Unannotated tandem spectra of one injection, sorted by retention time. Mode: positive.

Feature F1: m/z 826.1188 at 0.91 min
[(623.031) 14.9, (622.029) 100.0, (205.097) 13.6, (203.138) 10.7, (189.073) 3.1, (188.070) 25.1]

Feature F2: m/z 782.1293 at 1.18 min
[(623.034) 3.6, (622.028) 21.5, (161.106) 19.8, (145.083) 12.4, (144.080) 100.0]

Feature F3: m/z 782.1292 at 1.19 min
[(622.028) 23.8, (161.106) 19.8, (145.083) 13.8, (144.080) 100.0]

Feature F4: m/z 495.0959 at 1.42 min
[(363.064) 5.0, (362.063) 17.1, (361.059) 100.0, (343.049) 17.5, (263.040) 7.5, (246.035) 11.1, (245.033) 93.2, (227.021) 38.3, (210.019) 3.8, (209.013) 22.3, (201.124) 4.7, (191.003) 8.8, (156.078) 3.5]

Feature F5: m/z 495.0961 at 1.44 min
[(362.062) 20.1, (361.060) 93.8, (343.051) 21.3, (263.045) 6.4, (246.038) 8.8, (245.033) 100.0, (228.026) 5.9, (227.023) 47.3, (210.015) 3.3, (209.012) 28.5, (197.013) 5.3, (191.000) 12.2]

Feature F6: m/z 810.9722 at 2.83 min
[(609.232) 8.0, (608.231) 28.0, (423.160) 7.2, (422.146) 7.5, (421.145) 21.2, (405.151) 13.6, (387.141) 6.0, (236.073) 5.2, (218.065) 31.4, (204.085) 16.1, (200.054) 7.6, (189.094) 9.0, (188.091) 100.0, (186.076) 6.3, (171.083) 8.0, (170.080) 79.0, (168.064) 15.9, (146.080) 11.0, (139.058) 3.9, (138.054) 52.6, (128.070) 24.4, (126.054) 16.3]

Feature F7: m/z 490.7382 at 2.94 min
[(458.238) 13.2, (344.207) 7.1, (343.205) 18.0, (310.177) 8.2, (288.084) 7.1, (276.133) 8.7, (272.172) 9.1, (255.144) 23.8, (243.135) 9.1, (215.104) 7.8, (201.123) 9.3, (197.127) 8.9, (187.107) 60.3, (177.101) 9.8, (175.118) 10.4, (172.072) 8.5, (169.098) 7.0, (147.114) 9.2, (142.083) 9.8, (136.076) 8.3, (129.067) 10.0, (120.080) 100.0]

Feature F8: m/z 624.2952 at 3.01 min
[(622.029) 100.0, (558.018) 3.8, (540.005) 11.1, (477.989) 4.2]

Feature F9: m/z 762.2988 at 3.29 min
[(650.248) 7.9, (649.252) 24.5, (613.248) 13.6, (564.223) 8.2, (563.221) 22.3, (562.217) 72.1, (500.200) 27.1, (485.208) 8.1, (484.201) 27.6, (466.189) 8.8, (414.168) 24.3, (413.167) 100.0, (395.159) 23.1, (385.174) 17.4, (371.155) 23.0, (316.114) 8.4, (300.118) 41.5, (285.126) 11.0, (284.124) 68.7, (213.087) 72.4, (201.088) 16.3, (185.091) 14.4]

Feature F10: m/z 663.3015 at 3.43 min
[(458.230) 5.3, (457.231) 25.0, (429.239) 7.3, (345.147) 17.7, (344.146) 97.8, (326.134) 14.3, (320.163) 7.6, (316.152) 9.0, (316.112) 4.4, (298.139) 16.0, (246.080) 11.3, (245.127) 5.1, (245.077) 100.0, (227.065) 9.5, (217.136) 9.8, (217.080) 13.7, (207.081) 6.2, (200.137) 4.9, (199.071) 6.5, (185.165) 8.1, (159.074) 3.9, (86.096) 10.4]

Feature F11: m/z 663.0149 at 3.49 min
[(663.016) 33.7, (646.354) 12.3, (629.334) 3.5, (628.343) 6.2, (596.307) 3.7, (595.976) 3.6, (518.259) 3.5, (404.238) 3.5, (403.230) 12.8, (381.194) 3.5, (344.144) 3.2, (289.205) 9.7, (288.203) 52.1, (271.177) 3.7, (229.116) 3.3, (201.123) 28.4, (175.119) 17.9, (174.132) 11.3, (173.128) 100.0, (129.102) 6.3, (128.106) 7.1, (86.096) 9.6]

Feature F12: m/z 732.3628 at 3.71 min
[(732.362) 9.2, (662.325) 10.1, (661.826) 8.5, (661.328) 10.8, (651.306) 6.8, (588.793) 30.6, (588.294) 68.8, (587.792) 100.0, (539.765) 7.7, (539.262) 9.7, (409.211) 10.0, (359.205) 6.4, (312.156) 9.9, (311.177) 7.5, (310.177) 33.4, (290.147) 10.8, (245.078) 6.8, (213.085) 6.9, (201.123) 8.0, (147.109) 15.0, (129.101) 8.0, (120.080) 41.5]

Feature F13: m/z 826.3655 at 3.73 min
[(826.368) 100.0, (654.320) 4.6, (538.287) 6.9, (517.186) 9.5, (489.204) 9.8, (405.115) 11.9, (404.114) 39.0, (376.119) 11.2, (311.182) 7.2, (310.177) 35.4, (290.088) 4.3, (289.085) 12.5, (288.117) 4.6, (231.063) 5.0, (203.065) 9.5, (201.124) 8.6, (174.058) 35.1, (147.109) 8.4, (146.063) 7.4, (136.074) 5.4, (129.102) 5.8, (86.097) 6.4]

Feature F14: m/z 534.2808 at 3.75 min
[(518.256) 8.2, (403.228) 9.2, (289.205) 6.0, (288.202) 51.6, (249.122) 7.5, (231.112) 7.6, (226.119) 5.5, (221.128) 14.9, (201.123) 11.6, (186.089) 5.4, (185.165) 9.8, (183.113) 6.6, (176.107) 27.1, (175.118) 23.5, (173.128) 38.9, (158.093) 5.6, (133.061) 5.6, (129.102) 13.2, (121.084) 6.5, (120.080) 100.0, (103.053) 6.9, (86.096) 18.2]

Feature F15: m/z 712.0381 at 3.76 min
[(712.034) 64.6, (646.359) 19.4, (629.333) 11.5, (599.336) 14.9, (528.304) 16.3, (415.219) 14.6, (403.234) 12.8, (330.184) 22.7, (316.155) 11.0, (289.207) 20.4, (288.203) 100.0, (286.175) 11.8, (249.124) 34.4, (243.137) 10.4, (231.113) 45.9, (222.130) 10.4, (221.127) 61.5, (215.136) 12.1, (176.107) 32.5, (175.119) 18.7, (173.128) 28.2, (120.080) 68.9]

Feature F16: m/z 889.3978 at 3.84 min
[(889.398) 24.6, (741.349) 21.1, (740.346) 42.8, (704.335) 7.4, (703.335) 19.6, (629.269) 6.8, (628.264) 36.2, (627.262) 100.0, (599.267) 11.4, (555.286) 6.4, (554.282) 14.2, (529.197) 7.8, (528.194) 26.9, (457.160) 7.3, (442.200) 9.6, (441.198) 40.9, (413.203) 15.4, (413.168) 7.4, (359.157) 8.3, (343.132) 12.4, (342.129) 85.6, (227.102) 14.6]

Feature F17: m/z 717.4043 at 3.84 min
[(717.403) 11.5, (699.394) 5.6, (599.349) 5.2, (598.344) 17.3, (570.347) 6.8, (486.264) 12.7, (485.260) 41.5, (475.278) 4.2, (457.266) 15.1, (373.179) 15.8, (372.176) 100.0, (356.217) 9.2, (354.163) 5.5, (328.223) 4.8, (259.090) 7.9, (244.136) 10.4, (243.133) 72.6, (233.149) 6.2, (227.175) 9.4, (215.138) 31.5, (199.180) 5.0, (86.096) 7.0]

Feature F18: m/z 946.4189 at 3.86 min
[(946.418) 53.4, (798.371) 19.9, (797.367) 57.7, (704.339) 7.4, (703.334) 17.8, (686.290) 9.6, (685.289) 38.1, (684.284) 100.0, (666.273) 11.9, (656.284) 6.7, (585.215) 22.0, (567.202) 14.5, (556.222) 10.2, (554.283) 12.3, (470.189) 8.1, (457.157) 17.2, (442.201) 9.5, (441.198) 36.8, (413.204) 11.7, (343.136) 10.9, (342.129) 59.8, (227.102) 13.3]

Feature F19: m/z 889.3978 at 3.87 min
[(889.403) 12.0, (741.351) 19.0, (740.345) 31.7, (703.333) 18.4, (669.317) 7.5, (628.265) 37.6, (627.262) 100.0, (609.255) 8.6, (599.270) 11.3, (555.278) 7.4, (554.279) 14.4, (529.196) 11.7, (528.195) 26.0, (457.160) 9.2, (442.202) 10.2, (441.200) 41.6, (413.204) 21.5, (359.161) 6.2, (343.131) 12.6, (342.130) 85.2, (227.103) 19.8, (199.108) 7.6]

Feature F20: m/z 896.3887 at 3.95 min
[(896.388) 20.1, (716.314) 19.2, (715.314) 56.6, (697.305) 14.0, (687.322) 15.4, (603.233) 30.9, (602.230) 100.0, (584.224) 14.4, (574.237) 16.5, (515.195) 15.1, (487.202) 19.1, (474.191) 14.4, (473.187) 65.4, (455.174) 14.3, (374.120) 34.5, (358.160) 64.2, (356.112) 16.9, (295.166) 14.3, (245.075) 35.3, (243.136) 16.6, (229.118) 53.5, (201.124) 57.0]

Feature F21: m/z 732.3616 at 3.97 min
[(661.832) 8.5, (661.328) 11.3, (589.296) 6.0, (588.793) 20.7, (588.292) 77.9, (587.791) 100.0, (539.765) 9.8, (539.265) 15.9, (471.243) 11.9, (342.201) 9.6, (310.175) 29.9, (290.148) 8.8, (229.119) 10.6, (213.086) 10.8, (201.123) 8.3, (147.113) 13.1, (147.076) 6.7, (143.081) 6.5, (136.074) 7.0, (129.102) 7.6, (120.080) 44.7, (70.066) 6.0]

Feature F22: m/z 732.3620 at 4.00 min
[(661.824) 8.6, (661.322) 13.8, (589.298) 10.7, (588.797) 21.9, (588.291) 84.7, (587.788) 100.0, (539.767) 11.1, (539.266) 17.3, (425.199) 9.7, (387.205) 8.9, (342.198) 9.0, (311.177) 10.6, (310.176) 31.6, (310.137) 11.9, (290.149) 12.4, (245.130) 9.9, (217.130) 7.9, (213.086) 18.9, (143.081) 7.5, (136.075) 13.5, (129.100) 12.2, (120.080) 69.7]

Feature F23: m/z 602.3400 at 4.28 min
[(471.243) 13.6, (462.238) 6.4, (374.227) 7.4, (342.203) 25.3, (314.208) 8.1, (284.133) 7.8, (261.145) 12.7, (243.133) 55.7, (230.126) 6.1, (229.118) 80.8, (215.137) 28.1, (202.124) 17.1, (201.122) 100.0, (199.143) 6.3, (197.132) 7.6, (183.114) 13.3, (159.090) 15.0, (130.093) 5.6, (129.099) 8.1, (120.084) 6.6, (87.100) 5.8, (86.095) 27.0]

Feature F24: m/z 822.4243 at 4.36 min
[(822.422) 10.1, (657.343) 11.3, (558.280) 8.8, (540.268) 6.0, (529.304) 8.3, (528.303) 36.1, (500.308) 14.2, (430.237) 17.5, (429.234) 58.2, (411.226) 5.9, (401.237) 9.2, (394.200) 5.8, (317.152) 11.1, (316.151) 100.0, (295.128) 5.6, (288.157) 6.0, (277.115) 17.0, (229.120) 12.9, (217.081) 24.1, (213.158) 10.8, (201.122) 7.7, (185.165) 7.2]

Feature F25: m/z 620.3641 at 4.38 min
[(559.020) 4.4, (558.015) 38.7, (541.009) 11.3, (540.006) 100.0, (478.986) 4.9, (477.987) 35.9, (475.992) 20.4, (457.985) 4.5, (455.988) 15.8, (415.971) 13.4, (413.977) 10.5, (395.964) 4.5, (393.969) 18.8, (353.953) 4.3, (351.957) 7.0, (342.202) 5.2, (333.952) 4.6, (331.953) 8.8, (289.944) 4.1, (249.122) 5.0, (213.159) 5.8, (185.164) 7.9]

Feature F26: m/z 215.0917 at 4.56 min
[(192.064) 12.7, (168.138) 5.9, (164.069) 3.1, (141.101) 9.5, (140.116) 5.0, (138.027) 7.8, (137.023) 80.7, (136.039) 100.0, (109.029) 5.5, (108.043) 29.7, (107.010) 3.1, (80.049) 17.8]

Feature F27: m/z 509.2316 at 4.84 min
[(363.159) 5.7, (318.158) 5.5, (317.155) 23.5, (286.189) 9.2, (285.182) 26.4, (275.108) 6.0, (267.174) 10.1, (243.140) 7.2, (235.076) 8.4, (221.068) 5.5, (215.104) 5.4, (179.047) 31.4, (177.032) 100.0, (162.021) 22.6, (131.044) 23.9, (130.049) 16.3, (129.065) 4.2, (113.036) 5.4]

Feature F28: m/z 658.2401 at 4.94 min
[(658.239) 100.0, (656.172) 60.9, (615.262) 46.7, (614.253) 87.3, (531.210) 76.1, (529.191) 47.2, (485.208) 57.4, (353.180) 46.2, (330.070) 64.5, (294.151) 59.9, (278.073) 54.3]

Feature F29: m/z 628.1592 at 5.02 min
[(628.162) 56.0, (409.114) 10.9, (393.081) 5.5, (392.083) 9.8, (337.021) 6.3, (336.023) 13.5, (335.023) 86.8, (295.148) 13.9, (294.145) 100.0, (289.016) 27.4, (278.118) 11.8, (277.119) 27.5, (276.131) 18.5, (250.122) 6.3, (192.062) 6.1, (158.130) 5.8, (138.984) 5.7, (137.023) 7.8, (129.101) 7.0]

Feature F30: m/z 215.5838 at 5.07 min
[(194.081) 4.2, (192.065) 4.8, (141.100) 4.6, (140.117) 4.3, (138.027) 10.3, (137.022) 100.0, (136.035) 3.7, (109.028) 11.3, (107.012) 7.7, (81.033) 5.4]

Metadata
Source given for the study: food metagenome
Acquired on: maXis
Method: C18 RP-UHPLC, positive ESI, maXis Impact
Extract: ethanol-water (19:1)
Strain: Empire brand, raised without antibiotics
Material: ground meat
Title: Sytem wide MS class 2018 Food group 1 meat
